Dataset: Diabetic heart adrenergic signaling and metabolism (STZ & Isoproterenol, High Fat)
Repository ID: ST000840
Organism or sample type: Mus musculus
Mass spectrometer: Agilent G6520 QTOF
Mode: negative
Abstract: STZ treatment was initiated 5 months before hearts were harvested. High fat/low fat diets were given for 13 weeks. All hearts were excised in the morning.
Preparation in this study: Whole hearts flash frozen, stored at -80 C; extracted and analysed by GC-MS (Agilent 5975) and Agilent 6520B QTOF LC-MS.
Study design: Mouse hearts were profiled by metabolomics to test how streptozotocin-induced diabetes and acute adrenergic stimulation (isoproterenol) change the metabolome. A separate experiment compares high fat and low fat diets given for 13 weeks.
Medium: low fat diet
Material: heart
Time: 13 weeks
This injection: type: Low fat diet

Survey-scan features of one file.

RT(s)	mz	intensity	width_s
1338	198.943	2.2e3	155
1338	212.988	1.9e3	12
1338	377.978	1.1e3	21
1338	661.048	1.0e3	12
1338	300.002	1.0e3	16
1338	111.096	8.5e2	16
1338	357.076	8.1e2	11
1339	154.985	1.7e3	8
1339	412.063	9.3e2	18
1340	147.020	3.3e3	17
1340	300.998	3.3e3	18
1341	295.981	4.3e3	18
1341	378.974	4.1e3	21
1341	296.981	2.3e3	19
1341	410.064	1.3e3	18
1342	116.018	4.2e3	18
1343	411.059	4.3e3	19
1344	451.930	1.7e3	20
1344	449.932	1.7e3	21
1345	619.995	3.7e3	11
1345	228.999	2.2e3	35
1345	764.022	1.6e3	8
1345	456.950	8.0e2	11
1346	452.926	1.1e3	20
1348	528.903	1.1e3	25
1349	208.922	2.9e3	6
1350	184.975	2.0e3	9
1350	274.869	9.0e2	8
1353	338.884	9.3e2	7
1354	274.866	1.2e3	4
1354	461.253	9.1e2	48
1356	197.945	9.3e2	37
1358	196.965	1.4e3	9
1359	366.871	1.1e3	14
1360	174.946	1.9e3	7
1360	116.952	1.3e3	33
1362	194.898	3.0e3	37
1364	168.981	1.6e3	9
1365	260.905	9.6e2	54
1365	350.844	9.2e2	128
1366	210.919	2.2e3	88
1367	287.898	1.3e3	56
1371	272.870	2.6e3	250
1371	366.876	9.6e2	15
1371	256.223	8.2e2	84
1374	230.903	8.6e2	30
1375	289.892	8.1e2	10
1376	257.911	1.5e3	49
1377	196.893	1.8e3	88
1377	116.948	1.3e3	15
1380	338.882	1.0e3	8
1381	259.908	1.3e3	40
1382	116.952	1.3e3	14
1383	314.893	9.1e2	9
1384	314.887	1.0e3	29
1385	535.066	8.1e2	17
1388	324.921	2.7e3	9
1388	402.897	1.2e3	11
1389	234.910	4.0e3	275
1389	168.972	3.4e3	9
1389	150.962	1.2e3	7
1389	322.915	9.1e2	7
1389	294.875	9.0e2	33
1390	78.954	1.8e3	9
1390	246.945	1.1e3	8
1390	166.965	9.2e2	10
1391	156.935	1.5e3	33
1395	356.066	1.5e3	9
1396	194.901	2.5e3	14
1396	214.903	2.1e3	91
1396	713.142	1.8e3	9
1398	559.041	1.1e3	4
1398	318.871	9.0e2	53
1401	194.897	2.4e3	11
1401	357.072	1.3e3	17
1401	332.843	8.5e2	50
1402	397.846	9.1e2	16
1403	174.943	1.7e3	112
1405	535.063	1.1e3	29
1407	418.092	2.4e3	12
1408	474.823	1.1e3	22
1409	559.045	1.2e3	19
1410	330.894	8.3e2	14
1412	259.908	1.4e3	70
1412	357.074	1.1e3	11
1413	314.889	8.9e2	25
1414	364.873	1.9e3	89
1415	176.035	8.0e2	67
1418	294.877	9.2e2	27
1419	311.893	9.3e2	20
1420	138.931	1.1e3	64
1420	380.887	8.3e2	57
1422	194.923	1.7e3	15
1424	338.879	1.1e3	84
1424	433.272	8.5e2	10
1428	314.891	1.1e3	21
1429	116.950	1.6e3	40
1429	370.850	8.4e2	19
1431	398.991	1.3e3	8
1431	398.842	9.8e2	35
1435	158.916	1.2e3	13
1436	474.822	1.8e3	32
1436	483.958	1.1e3	14
1437	396.847	3.5e3	230
1437	503.978	2.6e3	12
1437	407.993	1.4e3	13
1437	456.813	9.7e2	29
1437	711.911	8.6e2	29
1438	463.956	2.8e3	13
1438	485.955	1.3e3	9
1439	262.992	3.8e3	24
1439	228.999	1.8e3	38
1439	346.039	1.7e3	13
1439	581.949	1.2e3	12
1439	534.787	1.1e3	21
1439	259.006	9.4e2	17
1440	357.072	1.8e3	19
1440	469.961	1.3e3	11
1440	395.850	9.4e2	143
1442	306.061	3.5e3	72
1442	372.954	1.8e3	24
1442	559.046	1.2e3	46
1442	330.900	8.2e2	22
1442	525.957	8.2e2	13
1442	505.946	8.1e2	15
1444	196.895	1.3e3	6
1447	260.905	1.0e3	38
1447	294.874	1.0e3	39
1448	344.993	2.2e3	11
1448	347.025	1.4e3	26
1450	360.953	2.4e3	13
1450	210.919	2.0e3	37
1452	312.892	2.2e3	114
1453	314.890	1.3e3	48
1453	440.854	1.1e3	103
1453	559.048	9.1e2	12
1454	116.952	1.6e3	43
1455	259.908	1.5e3	52
1456	138.934	9.8e2	10
1457	196.893	1.7e3	37
1460	366.873	1.1e3	16
1461	335.886	1.7e3	219
1463	176.035	1.0e3	48
1467	174.944	1.9e3	61
1471	311.892	1.3e3	25
1474	293.876	1.4e3	33
1474	228.999	1.1e3	43
1474	440.853	9.4e2	22
1475	412.804	8.1e2	9
1476	274.867	1.6e3	231
1476	506.006	1.6e3	11
1476	238.505	8.7e2	12
1477	172.514	2.4e3	14
1477	266.076	1.9e3	14
1478	290.483	3.4e3	15
1478	500.000	3.2e3	13
1478	382.083	2.5e3	12
1478	299.487	2.3e3	13
1478	206.056	2.2e3	15
1478	599.986	2.0e3	12
1478	78.953	1.7e3	7
1478	370.851	1.4e3	31
1478	377.461	1.3e3	14
1478	352.842	1.2e3	104
1479	269.505	2.6e3	12
1479	310.887	2.4e3	266
1479	581.974	2.2e3	12
1479	251.495	1.2e3	13
1479	562.000	1.2e3	11
1479	342.469	1.1e3	13
1479	114.996	1.0e3	9
1479	677.961	1.0e3	13
1479	329.468	9.9e2	17
1480	308.993	4.1e3	15
1480	338.475	2.7e3	15
1480	312.486	1.5e3	14
1480	294.875	1.4e3	19
1480	347.029	1.3e3	23
1480	250.045	1.1e3	10
1480	380.887	9.4e2	19
1480	347.478	9.4e2	12
1481	346.039	3.2e3	14
1481	312.981	1.2e3	13
1481	559.051	8.4e2	9
1482	156.933	1.1e3	7
1483	274.869	1.5e3	7
1486	749.217	8.5e2	10
1487	337.880	1.3e3	10
1488	196.893	1.4e3	28
1488	260.906	1.1e3	24
1489	366.875	8.0e2	13
1490	398.846	8.8e2	105
1491	350.842	8.8e2	52
1493	314.889	1.2e3	37
1494	174.945	1.8e3	98
1495	138.931	9.7e2	21
1498	318.866	8.2e2	9
1499	440.852	1.0e3	28
1504	347.024	1.1e3	59
1505	366.871	1.0e3	41
1507	983.964	1.2e3	174
1508	173.947	2.1e3	284
1508	318.870	8.5e2	30
1511	338.880	1.2e3	83
1512	122.960	1.5e3	54
1518	808.081	1.1e3	14
1521	260.904	1.1e3	12
1523	194.907	1.8e3	15
1524	841.936	1.7e3	764
1525	314.885	8.4e2	7
1526	198.943	2.4e3	175
1528	233.028	8.7e2	8
1529	257.911	2.1e3	235
1529	1121.981	9.2e2	416
1534	337.883	1.5e3	202
1534	350.841	8.7e2	4
1536	366.872	8.1e2	6
1538	116.951	1.6e3	108
1541	364.873	1.9e3	126
1542	136.928	3.9e3	280
1542	259.908	1.7e3	49
1543	156.938	1.2e3	10
1543	311.892	1.0e3	30
1543	397.848	8.7e2	12
1544	316.865	8.6e2	8
1545	440.853	1.3e3	72
1547	214.902	2.1e3	143
1547	395.851	1.2e3	37
1549	505.968	2.7e3	30
1550	312.892	2.7e3	154
1550	370.852	9.8e2	59
1553	230.903	8.9e2	97
1555	294.875	9.9e2	64
1555	318.871	9.2e2	51
1555	330.900	8.4e2	7
1557	155.937	1.4e3	267
1558	156.936	1.4e3	96
1559	194.925	1.3e3	9
1560	350.844	8.6e2	33
1561	194.895	1.7e3	9
1561	338.883	1.1e3	17
1561	293.876	1.1e3	30
1562	138.931	1.3e3	57
1565	371.521	2.1e3	9
1565	276.921	9.7e2	9
1565	294.872	9.0e2	9
1566	744.056	4.1e3	11
1566	766.061	1.3e3	14
1566	332.847	8.1e2	19
1567	330.903	8.6e2	18
1568	306.062	2.6e3	149
1568	474.822	1.5e3	56
1569	372.954	1.0e3	39
1569	463.959	9.8e2	11
1569	134.038	9.0e2	13
1570	447.984	4.1e3	11
1570	398.844	9.6e2	83
1571	194.896	2.4e3	5
1571	485.967	1.2e3	11
1571	347.025	1.0e3	22
1571	534.786	9.5e2	36
1572	194.923	1.5e3	4
1573	397.847	1.2e3	34
1574	337.884	1.5e3	48
1574	122.961	1.5e3	40
1574	233.029	9.2e2	10
1576	338.878	1.1e3	16
1577	273.870	8.1e2	19
1578	338.881	1.1e3	22
1578	259.005	8.4e2	26
1579	260.906	1.3e3	66
1579	275.092	9.0e2	43
1580	380.888	8.5e2	84
1581	259.908	1.4e3	39
1581	335.887	1.4e3	15
1583	314.891	1.3e3	56
1583	983.959	8.2e2	14
1587	366.872	9.9e2	65
1588	311.892	9.8e2	56
1588	332.844	9.8e2	25
1590	432.246	1.3e3	35
1591	233.912	4.2e3	277
1591	487.262	1.5e3	7
1593	347.028	8.6e2	15
1595	196.893	1.8e3	131
1595	618.312	8.5e2	16
1596	449.269	1.7e3	40
1596	635.334	1.2e3	7
1596	209.923	9.1e2	34
1596	682.330	8.4e2	13
1596	665.314	8.1e2	13
1597	697.323	1.2e3	9
1597	529.267	8.7e2	15
1598	661.340	1.4e3	24
1598	416.250	1.3e3	32
1598	671.324	9.5e2	21
1598	697.330	9.2e2	15
1598	691.341	8.8e2	6
1598	592.303	8.7e2	14
1598	681.335	8.1e2	15
1599	487.264	2.1e3	32
1599	663.328	1.1e3	13
1599	268.887	1.1e3	35
1600	194.899	2.4e3	42
1600	607.353	1.5e3	28
1600	673.338	1.2e3	23
1600	729.343	1.1e3	24
1600	618.321	9.5e2	26
1600	683.328	8.9e2	17
1601	699.355	1.8e3	22
1601	753.348	1.0e3	17
1602	288.895	4.1e3	137
1602	617.326	1.5e3	25
1602	591.309	1.4e3	13
1602	475.278	1.2e3	23
1602	601.300	1.2e3	13
1602	515.265	1.0e3	15
1602	701.352	1.0e3	15
1602	463.253	9.2e2	21
1602	448.254	8.7e2	9
1603	335.887	9.5e2	23
1604	503.258	1.1e3	21
1604	501.246	9.8e2	34
1604	727.337	9.2e2	25
1604	663.318	8.6e2	31
1605	983.965	1.2e3	9
1605	643.334	1.1e3	21
1605	209.921	9.6e2	16
1605	619.319	8.6e2	26
1605	674.334	8.4e2	29
1606	433.275	3.6e3	45
1606	210.919	2.8e3	55
1606	609.290	1.5e3	7
1606	174.945	1.5e3	43
1606	489.266	1.4e3	17
1606	242.164	1.3e3	8
1606	459.286	1.2e3	41
1606	463.259	1.0e3	23
1606	479.274	8.2e2	20
1606	291.049	8.0e2	13
1607	461.258	2.0e3	44
1607	447.257	1.6e3	44
1607	581.341	1.2e3	27
1608	157.114	2.2e3	11
1608	407.261	2.2e3	40
1608	262.991	1.5e3	17
1608	636.296	1.3e3	7
1608	435.261	1.2e3	36
1608	709.329	8.0e2	8
1609	635.296	4.0e3	11
1609	402.995	1.3e3	13
1609	404.212	8.0e2	26
1610	393.016	1.0e3	11
1610	174.049	9.4e2	42
1611	589.251	2.2e3	11
1611	566.256	1.6e3	19
1611	259.908	1.3e3	6
1611	509.110	9.1e2	9
1612	679.191	2.0e3	6
1612	563.095	1.3e3	7
1612	390.234	1.1e3	38
1613	503.254	1.0e3	11
1613	230.974	8.4e2	27
1614	563.234	3.2e3	13
1615	312.893	1.5e3	54
1615	406.143	1.1e3	8
1615	287.079	8.2e2	9
1616	171.128	2.7e3	12
1616	260.906	9.4e2	92
1616	699.350	8.4e2	13
1616	643.321	8.2e2	7
1617	565.250	4.3e3	18
1617	306.060	1.7e3	22
1617	280.969	1.2e3	14
1617	693.945	8.8e2	85
1618	399.035	3.0e3	13
1618	345.053	2.2e3	15
1618	330.963	1.7e3	9
1619	603.936	1.5e3	55
1620	380.958	2.5e3	10
1620	444.956	1.2e3	11
1620	984.227	9.2e2	8
1620	287.900	8.6e2	24
1621	401.033	1.4e3	18
1621	325.013	1.2e3	25
1621	357.073	1.0e3	55
1621	715.283	8.5e2	9
1622	286.085	3.2e3	13
1622	543.082	9.0e2	6
1623	494.949	1.8e3	9
1624	430.956	3.6e3	8
1624	866.526	8.2e2	10
1624	1123.136	8.1e2	8
1625	667.295	1.6e3	15
1625	1123.515	1.2e3	20
1625	489.259	9.9e2	8
1625	461.008	8.4e2	8
1625	1123.760	8.2e2	16
1626	544.945	1.5e3	9
1627	480.951	2.4e3	9
